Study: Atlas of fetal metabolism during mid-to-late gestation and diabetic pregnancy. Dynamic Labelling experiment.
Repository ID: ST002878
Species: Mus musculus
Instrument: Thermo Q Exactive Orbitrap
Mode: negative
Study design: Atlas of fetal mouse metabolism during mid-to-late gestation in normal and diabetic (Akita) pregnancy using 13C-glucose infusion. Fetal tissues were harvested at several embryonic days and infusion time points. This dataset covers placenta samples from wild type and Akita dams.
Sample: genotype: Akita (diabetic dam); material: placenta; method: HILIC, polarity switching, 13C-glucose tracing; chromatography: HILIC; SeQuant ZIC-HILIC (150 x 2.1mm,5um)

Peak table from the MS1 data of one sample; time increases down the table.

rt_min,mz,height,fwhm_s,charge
23.00,155.9453,5.6e4,13,-
23.00,126.9034,5.3e4,30,-
23.00,384.8739,5.2e4,40,-
23.00,297.2420,4.9e4,17,-
23.00,300.9151,4.9e4,20,-
23.00,540.8172,4.6e4,17,-
23.00,351.1908,4.4e4,13,-
23.00,474.8454,4.3e4,20,-
23.00,118.0030,3.9e4,20,-
23.00,167.0521,3.4e4,30,-
23.00,331.8921,3.2e4,30,-
23.00,646.7807,3.1e4,33,-
23.00,122.9611,3.1e4,30,-
23.00,404.8701,2.3e4,40,-
23.00,270.9274,1.9e4,34,-
23.06,170.1169,1.9e5,17,-
23.06,226.1797,1.6e5,13,-
23.06,220.1454,1.5e5,13,-
23.06,114.9346,1.3e5,23,-
23.06,109.9404,1.1e5,17,-
23.06,133.0642,1.0e5,17,-
23.06,96.9680,8.3e4,31,-
23.06,94.9757,7.8e4,17,-
23.06,186.1120,7.8e4,13,-
23.06,207.1376,7.8e4,13,-
23.06,253.1431,6.4e4,13,-
23.06,116.9328,5.5e4,20,-
23.06,94.9826,5.2e4,20,-
23.06,111.9358,4.5e4,13,-
23.06,250.0352,4.3e4,27,-
23.11,235.1800,1.6e5,13,-
23.11,331.2658,1.4e5,17,1
23.11,200.9558,1.1e5,50,-
23.11,306.9202,7.0e4,64,-
23.11,254.2477,6.1e4,10,-
23.11,280.2633,3.8e4,13,-
23.11,76.9808,2.0e4,20,-
23.11,163.0383,1.7e4,20,-
23.17,266.9279,1.1e5,57,-
23.17,240.9484,6.8e4,63,-
